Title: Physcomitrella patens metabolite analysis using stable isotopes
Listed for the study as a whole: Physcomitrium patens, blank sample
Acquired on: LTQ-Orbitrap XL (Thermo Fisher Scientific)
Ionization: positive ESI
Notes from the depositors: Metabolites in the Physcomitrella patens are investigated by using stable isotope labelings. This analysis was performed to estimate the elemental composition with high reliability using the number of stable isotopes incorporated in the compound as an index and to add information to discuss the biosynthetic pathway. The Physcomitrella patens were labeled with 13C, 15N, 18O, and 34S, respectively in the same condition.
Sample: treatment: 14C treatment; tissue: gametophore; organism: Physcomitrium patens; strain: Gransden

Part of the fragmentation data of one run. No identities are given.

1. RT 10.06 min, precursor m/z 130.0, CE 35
74.2:2; 84.0:100; 102.1:8; 112.0:4

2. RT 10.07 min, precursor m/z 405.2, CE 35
130.0:9; 131.2:4; 147.1:26; 148.2:13; 276.1:54; 277.1:100; 388.2:7; 389.3:2

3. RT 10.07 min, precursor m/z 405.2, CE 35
130.1:9; 147.0:26; 276.1:100; 387.1:4

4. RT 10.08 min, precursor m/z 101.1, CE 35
55.0:27; 57.0:4; 59.0:5; 71.0:28; 73.0:11; 83.0:100

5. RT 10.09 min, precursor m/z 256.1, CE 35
124.0:100; 125.1:14; 237.1:4

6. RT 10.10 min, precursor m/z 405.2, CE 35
130.1:9; 131.1:4; 147.1:25; 148.1:13; 276.1:51; 277.2:100; 388.1:6; 389.1:3

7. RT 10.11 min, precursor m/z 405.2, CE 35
130.1:7; 147.0:24; 276.1:100; 387.1:4; 388.0:2

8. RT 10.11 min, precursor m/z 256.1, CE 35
124.0:100; 125.0:47

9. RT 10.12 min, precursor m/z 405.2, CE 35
130.1:8; 131.1:7; 147.1:28; 148.1:24; 149.2:7; 260.1:2; 276.2:33; 277.2:85; 278.2:100; 389.1:7; 390.3:4

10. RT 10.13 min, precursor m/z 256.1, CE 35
124.0:100; 125.0:14

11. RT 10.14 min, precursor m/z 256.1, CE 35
124.0:100; 125.1:46

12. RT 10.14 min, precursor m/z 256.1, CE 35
124.0:100; 125.1:85; 126.1:40

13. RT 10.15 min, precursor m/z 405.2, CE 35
130.0:10; 131.1:5; 147.1:27; 148.1:13; 276.2:53; 277.1:100; 388.1:7; 389.2:3

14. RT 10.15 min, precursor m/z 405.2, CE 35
130.1:9; 147.1:26; 276.1:100; 387.1:5; 388.1:2

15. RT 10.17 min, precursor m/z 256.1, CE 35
124.0:100; 125.0:14

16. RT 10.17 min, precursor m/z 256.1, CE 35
124.0:100; 125.1:47

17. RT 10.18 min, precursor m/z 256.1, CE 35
124.1:100; 125.0:79; 126.0:41

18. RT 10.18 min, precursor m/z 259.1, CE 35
124.0:100; 125.0:87; 126.1:79; 127.0:35; 241.3:2

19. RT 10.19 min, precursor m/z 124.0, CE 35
71.1:3; 74.3:3; 75.1:3; 78.1:3; 79.2:2; 80.1:14; 81.0:15; 82.1:23; 83.1:9; 90.0:4; 95.2:5; 96.1:100; 97.3:3; 100.9:15; 103.1:14; 106.1:69; 107.1:50; 109.6:11; 111.6:2; 112.5:6; 114.7:7; 115.7:5; 120.8:5; 124.1:6

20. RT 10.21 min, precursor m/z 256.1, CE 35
124.0:100; 125.0:13

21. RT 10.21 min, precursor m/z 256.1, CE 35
124.1:100; 125.1:30

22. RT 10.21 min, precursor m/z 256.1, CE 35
124.0:100; 125.0:82; 126.1:39

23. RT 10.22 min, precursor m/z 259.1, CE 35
124.0:100; 125.1:80; 126.1:74; 127.1:35; 184.1:4; 198.1:2; 213.0:3; 241.0:6; 242.1:3

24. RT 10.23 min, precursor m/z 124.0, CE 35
55.0:3; 58.1:2; 62.9:4; 67.0:6; 68.1:4; 69.2:4; 77.1:11; 78.0:2; 79.9:23; 81.1:21; 82.2:13; 83.2:9; 88.2:2; 93.9:2; 95.1:15; 96.1:100; 97.2:3; 100.3:15; 103.3:27; 106.1:93; 107.1:62; 109.2:2; 110.2:8; 112.6:4; 114.0:7; 114.6:19; 115.6:2; 121.5:4; 124.0:5

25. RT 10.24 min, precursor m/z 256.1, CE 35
124.0:100; 125.0:13

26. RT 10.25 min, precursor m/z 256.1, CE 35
124.1:100; 125.0:47; 196.0:5; 239.3:3; 240.1:3

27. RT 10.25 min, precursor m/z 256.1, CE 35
124.0:100; 125.0:75; 126.1:38; 183.1:2; 197.1:9; 213.1:3; 214.1:4; 240.2:7; 241.0:10

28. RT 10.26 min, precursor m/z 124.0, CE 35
77.1:6; 78.1:4; 80.1:3; 81.1:11; 82.0:13; 83.1:9; 88.9:3; 96.0:48; 101.1:5; 103.0:8; 106.0:100; 107.0:12; 109.5:4; 110.2:2; 112.3:6; 114.4:8; 115.1:10; 124.2:3

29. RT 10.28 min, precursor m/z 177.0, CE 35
95.0:8; 129.0:8; 141.0:100; 142.0:28; 158.0:2; 159.0:5; 160.0:2

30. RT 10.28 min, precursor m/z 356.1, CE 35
177.0:19; 178.1:19; 338.8:14; 339.7:100
